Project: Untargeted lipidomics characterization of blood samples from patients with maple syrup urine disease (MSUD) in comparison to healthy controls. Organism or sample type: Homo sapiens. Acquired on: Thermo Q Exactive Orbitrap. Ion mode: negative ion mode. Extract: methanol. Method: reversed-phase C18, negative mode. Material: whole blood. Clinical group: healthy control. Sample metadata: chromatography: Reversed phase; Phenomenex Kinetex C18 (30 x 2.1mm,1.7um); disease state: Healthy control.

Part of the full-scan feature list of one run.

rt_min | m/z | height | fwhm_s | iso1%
2.78 | 508.2814 | 1.1e5 | 3 | -
2.78 | 963.5010 | 6.9e4 | 5 | 54
2.78 | 477.3586 | 6.4e4 | 4 | -
2.78 | 648.4612 | 5.2e4 | 2 | -
2.78 | 784.4773 | 5.2e4 | 2 | -
2.78 | 939.4977 | 5.1e4 | 5 | -
2.78 | 555.4071 | 3.9e4 | 2 | -
2.78 | 219.0869 | 2.2e4 | 13 | -
2.78 | 409.3688 | 2.0e4 | 4 | -
2.78 | 786.5298 | 1.8e4 | 3 | -
2.79 | 901.6655 | 9.2e4 | 5 | 69
2.79 | 586.3936 | 4.2e4 | 2 | -
2.79 | 714.4723 | 3.9e4 | 4 | -
2.79 | 829.4870 | 3.7e4 | 2 | -
2.79 | 313.2387 | 1.7e4 | 5 | -
2.79 | 403.0002 | 1.6e4 | 6 | -
2.80 | 734.9131 | 9.0e4 | 3 | 91
2.80 | 776.4990 | 7.9e4 | 3 | -
2.80 | 1137.6904 | 7.8e4 | 3 | 63
2.80 | 143.1064 | 6.2e4 | 46 | -
2.80 | 749.5454 | 5.5e4 | 4 | -
2.80 | 810.5296 | 3.9e4 | 9 | -
2.80 | 255.2463 | 2.9e4 | 5 | -
2.80 | 551.0322 | 2.3e4 | 8 | -
2.80 | 389.2935 | 2.1e4 | 10 | -
2.80 | 485.0032 | 1.7e4 | 8 | -
2.81 | 940.4805 | 1.6e5 | 3 | 122
2.81 | 638.4405 | 1.0e5 | 3 | -
2.81 | 553.3747 | 7.1e4 | 3 | -
2.81 | 818.5542 | 4.9e4 | 8 | -
2.81 | 958.6002 | 4.1e4 | 4 | -
2.81 | 465.3584 | 3.8e4 | 6 | -
2.81 | 804.5427 | 3.8e4 | 5 | -
2.81 | 740.4871 | 3.7e4 | 7 | -
2.81 | 970.9934 | 3.6e4 | 3 | -
2.81 | 475.2460 | 3.3e4 | 3 | -
2.81 | 255.2217 | 3.2e4 | 13 | -
2.81 | 804.4854 | 2.9e4 | 3 | -
2.81 | 141.0519 | 2.7e4 | 14 | -
2.82 | 812.5184 | 2.1e5 | 4 | 51
2.82 | 1241.0521 | 2.0e5 | 3 | 55
2.82 | 635.0734 | 1.9e5 | 3 | -
2.82 | 633.4375 | 1.0e5 | 3 | -
2.82 | 880.5712 | 6.5e4 | 7 | 49
2.82 | 1117.0461 | 6.3e4 | 3 | -
2.82 | 323.2954 | 6.2e4 | 5 | -
2.82 | 171.0653 | 5.9e4 | 4 | -
2.82 | 802.5252 | 5.0e4 | 4 | 47
2.82 | 779.5062 | 4.1e4 | 7 | -
2.82 | 805.4872 | 4.0e4 | 3 | -
2.82 | 583.3783 | 3.8e4 | 3 | -
2.82 | 1158.0425 | 3.7e4 | 4 | -
2.83 | 1167.7005 | 1.9e5 | 3 | 62
2.83 | 457.2466 | 1.5e5 | 4 | 40
2.83 | 1155.0699 | 1.2e5 | 4 | 38
2.83 | 774.5287 | 8.6e4 | 6 | 42
2.83 | 787.9261 | 7.0e4 | 3 | 58
2.83 | 465.4312 | 4.7e4 | 5 | -
2.83 | 823.5327 | 2.3e4 | 9 | -
2.85 | 555.4631 | 6.4e4 | 4 | -
2.85 | 825.5483 | 3.6e4 | 9 | -
2.85 | 397.3686 | 3.3e4 | 3 | -
2.85 | 157.0495 | 3.3e4 | 21 | -
2.85 | 459.3493 | 2.7e4 | 4 | -
2.85 | 214.1888 | 2.2e4 | 8 | -
2.85 | 149.0596 | 1.9e4 | 12 | -
2.85 | 163.0601 | 1.9e4 | 5 | -
2.86 | 149.0083 | 9.6e4 | 4 | -
2.86 | 852.4787 | 7.0e4 | 3 | -
2.86 | 902.6118 | 6.8e4 | 9 | -
2.86 | 437.3636 | 6.4e4 | 4 | -
2.86 | 586.5316 | 6.3e4 | 16 | -
2.86 | 826.5607 | 5.7e4 | 9 | 71
2.86 | 297.0469 | 5.5e4 | 18 | -
2.86 | 577.4840 | 5.3e4 | 13 | 40
2.86 | 1125.0975 | 4.9e4 | 4 | -
2.86 | 494.2544 | 4.6e4 | 5 | -
2.86 | 620.4527 | 2.3e4 | 5 | -
2.86 | 287.1502 | 2.0e4 | 11 | -
2.86 | 509.2609 | 1.9e4 | 6 | -
2.87 | 900.5975 | 1.4e5 | 9 | 47
2.87 | 730.5033 | 8.6e4 | 11 | -
2.87 | 571.4374 | 8.6e4 | 5 | -
2.87 | 780.4827 | 6.4e4 | 4 | -
2.87 | 768.5186 | 2.2e4 | 8 | -
2.87 | 403.3249 | 2.1e4 | 6 | -
2.88 | 754.5029 | 2.0e5 | 7 | 48
2.88 | 756.5178 | 1.3e5 | 6 | 51
2.88 | 1185.1171 | 8.7e4 | 3 | 28
2.88 | 583.4378 | 7.4e4 | 3 | -
2.88 | 987.4979 | 7.3e4 | 3 | 44
2.88 | 941.5178 | 6.9e4 | 4 | 62
2.88 | 708.4831 | 5.7e4 | 3 | -
2.88 | 882.5858 | 5.4e4 | 12 | 58
2.88 | 781.4862 | 5.3e4 | 3 | -
2.88 | 824.5449 | 5.0e4 | 11 | -
2.88 | 752.4870 | 4.8e4 | 5 | -
2.88 | 825.5117 | 4.7e4 | 3 | -
2.88 | 560.4766 | 4.5e4 | 9 | -
2.88 | 1188.0914 | 4.3e4 | 3 | -
2.88 | 770.5342 | 3.9e4 | 8 | -
2.88 | 548.3776 | 2.8e4 | 3 | -
2.88 | 239.1287 | 2.3e4 | 12 | -
2.88 | 191.1069 | 2.1e4 | 3 | -
2.89 | 431.1394 | 1.5e5 | 3 | -
2.89 | 633.4372 | 1.3e5 | 3 | 47
2.89 | 657.4965 | 1.1e5 | 3 | -
2.89 | 1177.7213 | 1.0e5 | 4 | 85
2.89 | 793.5724 | 9.7e4 | 4 | -
2.89 | 393.2989 | 9.4e4 | 3 | -
2.89 | 624.4610 | 8.7e4 | 3 | -
2.89 | 495.2624 | 7.9e4 | 6 | 69
2.89 | 205.1591 | 6.1e4 | 6 | -
2.89 | 758.5329 | 6.0e4 | 9 | -
2.89 | 728.4874 | 5.7e4 | 6 | -
2.89 | 714.5083 | 5.0e4 | 3 | -
2.89 | 717.5196 | 4.7e4 | 6 | -
2.89 | 903.6160 | 3.7e4 | 6 | 56
2.90 | 650.4769 | 1.3e5 | 3 | -
2.90 | 396.3482 | 1.3e5 | 3 | -
2.90 | 643.4347 | 6.2e4 | 3 | -
2.90 | 844.5705 | 5.3e4 | 8 | -
2.90 | 443.2476 | 5.3e4 | 3 | -
2.90 | 846.5856 | 4.2e4 | 6 | -
2.90 | 331.2847 | 2.6e4 | 14 | -
2.90 | 484.2620 | 2.3e4 | 4 | -
2.90 | 129.0906 | 2.0e4 | 11 | -
2.91 | 330.2918 | 1.2e5 | 16 | -
2.91 | 483.7609 | 1.1e5 | 7 | -
2.91 | 637.4323 | 9.8e4 | 3 | -
2.91 | 201.0761 | 7.2e4 | 31 | -
2.91 | 239.0958 | 5.2e4 | 19 | -
2.91 | 907.5354 | 5.1e4 | 4 | 66
2.91 | 828.4812 | 4.3e4 | 4 | -
2.91 | 742.5032 | 3.5e4 | 10 | -
2.91 | 740.5233 | 3.1e4 | 5 | -
2.91 | 182.9877 | 3.1e4 | 81 | -
2.91 | 351.2028 | 2.4e4 | 12 | -
2.93 | 134.8933 | 2.0e5 | 10 | -
2.93 | 519.3902 | 1.8e5 | 13 | -
2.93 | 499.3793 | 1.4e5 | 3 | -
2.93 | 559.4734 | 1.3e5 | 9 | -
2.93 | 505.3328 | 7.0e4 | 4 | -
2.93 | 136.8903 | 6.2e4 | 10 | -
2.93 | 1000.6304 | 5.7e4 | 4 | 86
2.93 | 1153.0891 | 4.9e4 | 3 | -
2.93 | 469.0291 | 4.5e4 | 24 | -
2.93 | 495.3030 | 3.3e4 | 6 | -
2.93 | 801.5458 | 3.3e4 | 11 | -
2.93 | 197.1175 | 2.3e4 | 17 | -
2.93 | 270.2157 | 2.3e4 | 12 | -
2.93 | 283.0287 | 2.2e4 | 15 | -
2.93 | 215.1284 | 2.0e4 | 13 | -
2.94 | 693.4500 | 1.6e5 | 3 | -
2.94 | 669.4505 | 1.5e5 | 4 | 44
2.94 | 757.5504 | 1.2e5 | 3 | 32
2.94 | 616.4712 | 6.6e4 | 2 | -
2.94 | 738.5081 | 6.0e4 | 7 | -
2.94 | 212.1286 | 4.0e4 | 24 | -
2.94 | 683.5099 | 3.4e4 | 4 | -
2.94 | 403.3245 | 2.9e4 | 5 | -
2.94 | 331.1763 | 1.9e4 | 5 | -
2.96 | 363.3270 | 1.6e5 | 3 | -
2.96 | 651.4479 | 1.5e5 | 2 | 43
2.96 | 861.5016 | 8.6e4 | 2 | 74
2.96 | 536.3807 | 6.8e4 | 10 | 44
2.96 | 1026.5377 | 6.7e4 | 2 | -
2.96 | 983.4596 | 5.4e4 | 2 | -
2.96 | 941.5366 | 4.8e4 | 2 | -
2.96 | 709.5271 | 4.3e4 | 3 | -
2.96 | 537.4884 | 3.5e4 | 3 | -
2.96 | 266.1514 | 3.0e4 | 11 | -
2.96 | 731.5056 | 2.9e4 | 4 | -
2.96 | 211.0970 | 2.7e4 | 30 | -
2.96 | 485.0032 | 2.7e4 | 4 | -
2.96 | 759.5371 | 2.6e4 | 6 | -
2.96 | 353.2158 | 2.5e4 | 5 | -
2.96 | 159.1015 | 2.5e4 | 16 | -
2.96 | 221.1210 | 2.4e4 | 5 | -
2.96 | 309.1532 | 2.0e4 | 9 | -
2.97 | 769.5022 | 7.9e4 | 2 | -
2.97 | 890.5049 | 6.8e4 | 2 | -
2.97 | 496.2698 | 6.6e4 | 3 | 74
2.97 | 520.3935 | 6.4e4 | 13 | -
2.97 | 846.4697 | 5.8e4 | 3 | -
2.97 | 366.2212 | 3.9e4 | 9 | -
2.97 | 912.4980 | 2.9e4 | 2 | -
2.97 | 505.3750 | 2.5e4 | 5 | -
2.97 | 647.4891 | 2.4e4 | 2 | -
2.97 | 745.5033 | 1.6e5 | 2 | 59
2.97 | 535.4076 | 1.1e5 | 9 | -
2.97 | 666.4723 | 1.1e5 | 3 | 58
2.97 | 820.5124 | 8.4e4 | 4 | -
2.97 | 908.4396 | 8.0e4 | 3 | -
2.97 | 821.5168 | 7.7e4 | 3 | -
2.97 | 471.2613 | 7.3e4 | 4 | 62
2.97 | 884.5992 | 7.1e4 | 4 | -
2.97 | 365.1639 | 6.8e4 | 26 | -
2.97 | 619.4343 | 6.7e4 | 2 | -
2.97 | 306.2004 | 5.9e4 | 10 | -
2.97 | 790.5035 | 5.8e4 | 2 | 65
2.97 | 924.4541 | 5.7e4 | 2 | -
2.97 | 417.3400 | 5.6e4 | 18 | -
2.97 | 614.3584 | 5.4e4 | 14 | -
2.97 | 225.0246 | 5.1e4 | 5 | -
2.97 | 618.4846 | 4.1e4 | 5 | -
2.97 | 625.3990 | 4.1e4 | 5 | -
2.97 | 221.0813 | 4.0e4 | 15 | -
2.97 | 402.9999 | 3.2e4 | 4 | -
2.97 | 611.4522 | 2.9e4 | 3 | -
2.97 | 229.1078 | 2.7e4 | 29 | -
2.97 | 567.0061 | 2.2e4 | 6 | -
2.97 | 179.0554 | 2.1e4 | 30 | -
2.97 | 255.1238 | 2.1e4 | 8 | -
2.97 | 397.2256 | 2.0e4 | 4 | -
2.98 | 521.3840 | 1.3e5 | 3 | -
2.98 | 1126.0545 | 9.5e4 | 2 | -
2.98 | 257.1757 | 5.9e4 | 48 | -
2.98 | 477.3583 | 4.9e4 | 3 | -
2.98 | 716.5227 | 4.4e4 | 4 | -
2.98 | 534.3545 | 4.0e4 | 10 | -
2.98 | 511.3593 | 3.8e4 | 13 | -
2.98 | 783.5671 | 3.0e4 | 2 | -
2.99 | 645.4497 | 2.0e5 | 3 | -
2.99 | 847.5341 | 2.0e5 | 3 | -
2.99 | 642.4562 | 1.6e5 | 3 | 42
2.99 | 766.5030 | 1.0e5 | 2 | -
2.99 | 771.5193 | 9.0e4 | 3 | -
2.99 | 1485.0567 | 8.5e4 | 3 | -
2.99 | 351.3269 | 6.3e4 | 5 | -
2.99 | 561.4892 | 6.2e4 | 7 | -
2.99 | 507.4781 | 6.1e4 | 3 | -
2.99 | 712.5042 | 3.8e4 | 3 | -
2.99 | 315.1813 | 2.8e4 | 18 | -
3.00 | 772.5153 | 2.0e5 | 3 | -
3.00 | 763.5597 | 1.5e5 | 3 | -
3.00 | 792.5178 | 1.3e5 | 3 | -
3.00 | 768.5186 | 1.1e5 | 3 | -
3.02 | 539.3258 | 5.9e4 | 15 | -
3.04 | 387.0262 | 8.1e4 | 6 | -
3.04 | 341.2060 | 3.5e4 | 15 | -
3.04 | 185.1109 | 3.3e4 | 6 | -
3.05 | 892.5177 | 1.7e5 | 4 | 42
3.05 | 848.4875 | 1.6e5 | 4 | 57
3.05 | 769.5601 | 1.4e5 | 4 | -
3.05 | 833.5765 | 8.8e4 | 8 | -
3.05 | 309.1740 | 7.8e4 | 5 | -
3.05 | 596.4716 | 6.9e4 | 3 | -
3.05 | 152.9945 | 5.9e4 | 7 | -
3.05 | 223.0197 | 5.1e4 | 42 | -
3.06 | 764.5236 | 8.4e4 | 10 | -
3.06 | 327.2540 | 3.4e4 | 5 | -
3.07 | 681.4861 | 2.0e5 | 3 | -
3.07 | 679.4718 | 1.8e5 | 4 | -
3.07 | 818.5320 | 1.7e5 | 6 | 57
3.07 | 685.4813 | 1.6e5 | 4 | -
3.07 | 849.5484 | 1.6e5 | 5 | -
3.07 | 183.0114 | 4.8e4 | 11 | -
3.07 | 209.1382 | 4.5e4 | 4 | -
3.09 | 800.5460 | 1.8e5 | 5 | -
3.09 | 848.5410 | 1.7e5 | 8 | -
3.09 | 535.3576 | 7.9e4 | 7 | -
3.09 | 639.4846 | 6.4e4 | 5 | -
3.09 | 595.3767 | 5.7e4 | 9 | -
3.09 | 242.2202 | 4.9e4 | 5 | -
3.11 | 747.4974 | 2.0e5 | 3 | 51
3.12 | 904.5964 | 6.5e4 | 8 | -
3.12 | 203.0917 | 3.3e4 | 11 | -
3.14 | 749.5130 | 1.4e5 | 9 | -
3.16 | 467.4104 | 1.7e5 | 9 | -
3.16 | 515.3895 | 9.2e4 | 18 | -
3.18 | 236.9707 | 2.0e5 | 5 | -
3.18 | 239.0772 | 1.3e5 | 5 | -
3.18 | 534.3547 | 9.4e4 | 10 | -
3.18 | 221.0662 | 5.8e4 | 52 | -
3.20 | 311.2227 | 1.7e5 | 5 | -
3.20 | 304.2363 | 1.6e5 | 7 | -
3.20 | 293.1791 | 1.4e5 | 5 | -
3.20 | 273.0980 | 9.5e4 | 5 | -
3.20 | 158.9379 | 9.4e4 | 8 | -
3.20 | 327.2329 | 8.5e4 | 11 | -
3.20 | 353.2000 | 8.3e4 | 12 | -
3.20 | 475.3801 | 6.3e4 | 9 | -
3.22 | 753.5672 | 1.5e5 | 5 | -
3.22 | 667.5151 | 1.4e5 | 6 | -
3.22 | 533.3516 | 1.3e5 | 12 | -
3.24 | 735.5378 | 1.7e5 | 7 | -
3.24 | 149.0082 | 8.1e4 | 6 | -
3.24 | 201.0760 | 6.6e4 | 13 | -
3.26 | 726.5805 | 9.7e4 | 5 | -
3.28 | 950.6101 | 1.1e5 | 5 | -
3.32 | 695.5477 | 1.8e5 | 5 | -
3.32 | 918.6229 | 1.3e5 | 6 | -
3.32 | 728.5953 | 9.4e4 | 7 | -
3.32 | 461.3485 | 8.5e4 | 24 | -
3.32 | 549.4235 | 4.2e4 | 8 | -
3.34 | 331.2643 | 1.4e5 | 9 | -
3.34 | 920.6378 | 1.3e5 | 5 | -
3.34 | 519.3905 | 1.1e5 | 18 | -
3.34 | 509.3613 | 1.1e5 | 7 | -
3.34 | 816.6124 | 1.1e5 | 5 | -
3.36 | 756.5521 | 1.8e5 | 5 | -
3.36 | 928.6266 | 1.4e5 | 7 | -
3.36 | 729.5986 | 8.6e4 | 7 | -
3.36 | 295.2276 | 7.1e4 | 11 | -
3.38 | 925.6660 | 1.2e5 | 6 | -
3.38 | 255.2399 | 6.1e4 | 10 | -
3.38 | 239.0955 | 5.0e4 | 11 | -
3.40 | 740.5583 | 1.5e5 | 7 | -
3.42 | 860.5796 | 2.0e5 | 4 | -
3.42 | 699.4781 | 1.1e5 | 18 | -
3.42 | 415.3065 | 5.4e4 | 11 | -
3.44 | 612.5559 | 2.0e5 | 5 | -
3.44 | 961.7375 | 1.5e5 | 10 | -
3.44 | 732.5801 | 1.4e5 | 5 | -
3.46 | 726.5815 | 1.7e5 | 5 | -
3.48 | 720.6155 | 1.1e5 | 6 | -
3.48 | 606.4483 | 1.0e5 | 19 | -
3.48 | 375.2939 | 5.9e4 | 76 | -
3.50 | 963.7519 | 1.8e5 | 5 | -
3.50 | 748.6440 | 1.5e5 | 5 | -
3.53 | 728.5959 | 2.0e5 | 6 | -
3.53 | 662.6100 | 1.9e5 | 5 | -
3.53 | 1125.8640 | 1.5e5 | 7 | 66
3.53 | 1015.7172 | 1.3e5 | 7 | -
3.53 | 1097.9552 | 1.0e5 | 6 | -
3.53 | 306.2009 | 8.8e4 | 76 | -
3.55 | 1016.8020 | 1.6e5 | 7 | 57
3.55 | 763.5882 | 1.5e5 | 6 | -
3.55 | 1139.8745 | 1.3e5 | 11 | 76
3.55 | 1069.9260 | 1.1e5 | 9 | -
3.55 | 1050.6696 | 9.8e4 | 5 | -
3.55 | 149.0083 | 4.8e4 | 17 | -
3.55 | 677.5036 | 4.6e4 | 6 | -
3.57 | 788.6404 | 1.8e5 | 7 | -
3.57 | 750.6618 | 1.8e5 | 5 | -
3.57 | 958.7902 | 1.5e5 | 6 | -
3.57 | 930.8854 | 1.4e5 | 4 | -
3.57 | 764.6769 | 1.1e5 | 6 | -
3.57 | 969.7261 | 1.0e5 | 5 | -
3.57 | 737.4709 | 8.2e4 | 17 | -
3.57 | 792.6708 | 7.1e4 | 9 | -
3.57 | 972.7583 | 5.6e4 | 6 | -
3.59 | 669.6222 | 1.6e5 | 6 | -
3.59 | 847.6251 | 1.0e5 | 7 | -
3.59 | 1153.8926 | 9.7e4 | 9 | 74
3.59 | 921.7380 | 8.2e4 | 5 | -
3.59 | 223.0819 | 6.9e4 | 16 | -
3.59 | 723.5193 | 4.9e4 | 27 | -
3.63 | 988.8364 | 1.6e5 | 7 | 56
3.63 | 932.9019 | 1.6e5 | 4 | -
3.63 | 778.6924 | 1.1e5 | 4 | -
3.63 | 766.6916 | 8.8e4 | 5 | -
3.63 | 762.6226 | 8.1e4 | 7 | -
3.63 | 946.7896 | 7.7e4 | 6 | -
3.63 | 870.6784 | 7.0e4 | 9 | -
3.65 | 812.6524 | 1.5e5 | 5 | -
3.65 | 975.7831 | 1.5e5 | 6 | -
3.65 | 753.6818 | 7.7e4 | 5 | -
3.65 | 943.7557 | 5.7e4 | 5 | -
3.65 | 836.5448 | 4.5e4 | 23 | -
3.65 | 788.5472 | 3.7e4 | 6 | -
3.65 | 267.2332 | 3.1e4 | 14 | -
3.66 | 905.7513 | 1.1e5 | 6 | -
3.66 | 295.2071 | 3.5e4 | 12 | -
3.67 | 907.7157 | 1.1e5 | 7 | 58
3.67 | 727.6549 | 1.0e5 | 4 | -
3.67 | 848.6522 | 9.7e4 | 19 | -
3.67 | 984.7621 | 6.9e4 | 4 | -
3.67 | 822.6318 | 5.8e4 | 4 | -
3.67 | 701.5411 | 5.5e4 | 10 | 64
3.67 | 821.6333 | 5.1e4 | 13 | -
3.67 | 673.5637 | 3.8e4 | 5 | -
3.69 | 670.6284 | 1.9e5 | 3 | -
3.69 | 930.7476 | 1.1e5 | 4 | -
3.69 | 874.6673 | 7.4e4 | 13 | 53
3.69 | 906.7066 | 6.5e4 | 3 | -
3.69 | 136.8904 | 6.2e4 | 11 | -
3.69 | 762.6976 | 6.0e4 | 4 | -
3.69 | 421.2031 | 4.6e4 | 15 | -
3.69 | 822.5721 | 3.6e4 | 33 | -
3.69 | 866.5924 | 3.6e4 | 9 | -
3.70 | 955.7612 | 9.1e4 | 6 | 63
3.70 | 907.7608 | 6.1e4 | 3 | -
3.70 | 507.5148 | 5.6e4 | 4 | -
3.71 | 750.6987 | 1.0e5 | 3 | -
3.71 | 716.6510 | 9.3e4 | 3 | -
3.71 | 909.7310 | 8.8e4 | 3 | 57
3.71 | 936.7511 | 5.9e4 | 2 | -
3.72 | 687.5793 | 4.6e4 | 5 | 50
3.72 | 962.7674 | 4.0e4 | 2 | -
3.72 | 641.5729 | 2.1e5 | 13 | 49
3.72 | 134.8934 | 1.7e5 | 14 | -
3.72 | 960.7566 | 1.1e5 | 3 | -
3.72 | 704.5980 | 6.9e4 | 7 | -
3.72 | 704.5687 | 6.8e4 | 9 | -
3.72 | 520.3516 | 3.6e4 | 14 | -
3.72 | 510.3650 | 3.0e4 | 3 | -
3.73 | 677.5513 | 1.2e5 | 7 | 44
3.73 | 764.7147 | 8.4e4 | 3 | -
